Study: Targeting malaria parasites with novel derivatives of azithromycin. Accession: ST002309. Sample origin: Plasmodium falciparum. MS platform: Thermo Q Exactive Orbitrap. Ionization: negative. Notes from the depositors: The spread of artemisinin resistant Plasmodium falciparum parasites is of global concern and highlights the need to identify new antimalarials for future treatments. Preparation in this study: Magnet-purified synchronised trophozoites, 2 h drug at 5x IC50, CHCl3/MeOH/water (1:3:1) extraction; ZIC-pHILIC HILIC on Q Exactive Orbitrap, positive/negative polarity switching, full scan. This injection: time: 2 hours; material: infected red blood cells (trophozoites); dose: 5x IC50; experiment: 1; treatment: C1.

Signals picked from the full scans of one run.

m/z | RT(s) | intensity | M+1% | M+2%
713.287 | 630 | 9.3e4 | - | -
136.007 | 631 | 2.9e5 | - | -
473.001 | 631 | 2.4e5 | - | -
648.104 | 631 | 2.1e5 | - | -
665.137 | 631 | 1.9e5 | - | -
301.088 | 632 | 2.2e5 | - | -
969.181 | 632 | 1.2e5 | - | -
753.065 | 633 | 2.3e5 | - | -
696.016 | 633 | 2.2e5 | - | -
643.033 | 634 | 2.9e5 | - | -
788.895 | 634 | 2.2e5 | - | -
409.027 | 634 | 1.1e5 | - | -
281.112 | 635 | 1.6e5 | - | -
618.957 | 636 | 6.5e4 | - | -
652.790 | 637 | 1.7e5 | - | -
511.997 | 637 | 1.3e5 | - | -
122.952 | 639 | 1.1e5 | - | -
100.973 | 639 | 1.0e5 | - | -
519.917 | 639 | 6.0e4 | - | -
101.989 | 640 | 1.6e5 | - | -
700.846 | 640 | 1.1e5 | - | -
451.361 | 640 | 4.9e4 | - | -
188.968 | 641 | 1.1e5 | - | -
188.907 | 641 | 8.9e4 | - | -
124.972 | 642 | 1.5e5 | - | -
489.418 | 643 | 1.0e5 | - | -
535.311 | 643 | 8.2e4 | - | -
647.865 | 643 | 7.5e4 | - | -
102.990 | 644 | 1.5e5 | - | -
741.500 | 644 | 1.3e5 | - | -
678.863 | 644 | 8.3e4 | - | -
250.037 | 645 | 1.9e5 | - | -
377.983 | 645 | 1.2e5 | - | -
451.304 | 645 | 3.7e4 | - | -
188.957 | 647 | 1.6e5 | - | -
228.894 | 647 | 7.2e4 | - | -
970.685 | 648 | 9.3e4 | - | -
170.997 | 648 | 7.9e4 | - | -
612.847 | 648 | 4.1e4 | - | -
208.954 | 649 | 1.9e5 | - | -
